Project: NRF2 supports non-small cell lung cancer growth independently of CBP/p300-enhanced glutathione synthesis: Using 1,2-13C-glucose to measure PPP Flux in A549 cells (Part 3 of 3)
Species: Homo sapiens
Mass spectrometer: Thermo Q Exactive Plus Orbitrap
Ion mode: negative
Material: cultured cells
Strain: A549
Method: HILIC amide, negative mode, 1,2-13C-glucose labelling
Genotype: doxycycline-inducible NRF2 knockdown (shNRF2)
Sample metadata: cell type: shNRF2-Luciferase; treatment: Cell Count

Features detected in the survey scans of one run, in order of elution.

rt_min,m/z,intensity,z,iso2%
2.50,257.925,6.1e5,-,-
2.50,134.046,8.9e5,-,-
2.50,236.928,3.5e5,-,-
2.51,192.033,8.3e5,-,-
2.51,136.891,3.7e6,-,-
2.51,331.919,6.5e5,-,-
2.51,314.905,5.6e5,-,-
2.51,380.906,4.5e5,1,16
2.53,276.932,8.9e5,-,-
2.53,112.014,6.2e5,-,-
2.53,60.016,5.1e6,-,-
2.54,173.045,8.4e5,-,-
2.56,208.074,1.3e6,1,36
2.56,173.100,7.0e5,-,-
2.56,258.921,2.1e6,-,-
2.56,90.018,1.2e6,-,-
2.56,332.916,1.1e6,-,-
2.56,144.044,5.4e5,-,-
2.56,197.807,5.2e5,-,-
2.56,194.040,5.0e5,-,-
2.57,249.101,3.4e5,-,-
2.58,114.030,2.7e6,-,-
2.59,123.901,2.1e6,-,-
2.61,114.030,3.4e6,-,-
2.61,97.003,2.2e6,1,-
2.61,195.010,5.4e5,-,-
2.62,286.912,4.9e5,-,-
2.62,158.033,4.7e5,-,-
2.62,195.810,3.9e5,-,-
2.62,151.025,3.2e6,-,-
2.62,207.013,1.6e6,-,-
2.62,193.013,1.5e6,1,-
2.63,60.016,3.9e6,-,-
2.63,163.006,1.0e6,-,-
2.64,136.891,3.6e6,-,-
2.64,224.028,2.5e6,-,-
2.64,123.901,2.1e6,-,-
2.64,116.927,7.9e5,-,-
2.64,147.046,6.4e5,-,-
2.64,206.017,5.0e5,-,-
2.64,135.894,1.3e6,-,-
2.64,125.899,7.8e5,1,-
2.64,251.094,7.8e5,1,-
2.64,181.071,4.4e5,-,-
2.64,226.023,4.2e5,-,-
2.65,303.002,4.5e5,-,-
2.66,135.894,1.4e6,-,-
2.66,328.998,5.6e5,-,-
2.66,159.023,3.9e5,-,-
2.66,227.021,3.5e5,-,-
2.67,125.899,7.8e5,-,-
2.68,471.943,4.0e5,-,-
2.69,259.936,8.4e5,-,-
2.70,136.891,3.5e6,-,-
2.71,202.108,3.7e5,-,-
2.72,123.901,1.9e6,-,-
2.73,136.891,3.6e6,-,-
2.74,249.101,3.3e5,-,-
2.76,128.034,8.9e5,-,-
2.77,136.891,3.4e6,-,-
2.77,257.939,2.4e6,-,-
2.77,135.894,1.3e6,-,-
2.77,261.055,9.4e5,-,-
2.77,128.034,1.1e6,-,-
2.78,201.053,6.1e5,-,-
2.81,128.034,1.3e6,-,-
2.82,201.076,3.6e5,-,-
2.83,123.901,1.7e6,-,-
2.83,128.034,1.5e6,-,-
2.83,158.081,6.8e5,-,-
2.83,329.208,5.8e5,1,-
2.84,139.983,1.7e6,-,-
2.84,259.921,4.1e5,-,-
2.86,230.139,6.9e5,-,-
2.86,232.924,5.9e5,-,-
2.86,139.984,1.7e6,-,-
2.89,123.901,1.4e6,-,-
2.90,124.990,5.3e5,-,-
2.91,294.032,4.1e5,-,-
2.91,130.956,4.0e5,-,-
2.92,99.925,7.1e5,-,-
2.93,399.261,7.3e5,1,-
2.93,259.059,4.0e5,-,-
2.94,162.022,3.8e5,-,-
2.95,136.891,3.3e6,-,-
2.95,258.055,3.0e6,-,-
2.95,224.067,7.9e5,-,-
2.98,166.017,2.9e6,-,-
2.98,168.024,1.1e6,-,-
2.98,219.087,3.8e5,-,-
2.99,136.891,3.3e6,-,-
2.99,135.894,1.2e6,-,-
2.99,330.149,1.1e6,1,-
2.99,125.899,3.6e5,-,-
3.01,254.094,3.7e5,1,-
3.02,135.894,1.1e6,-,-
3.02,148.006,6.0e5,-,-
3.02,91.030,3.8e5,-,-
3.03,261.055,1.7e6,1,8
3.03,252.088,6.5e5,-,-
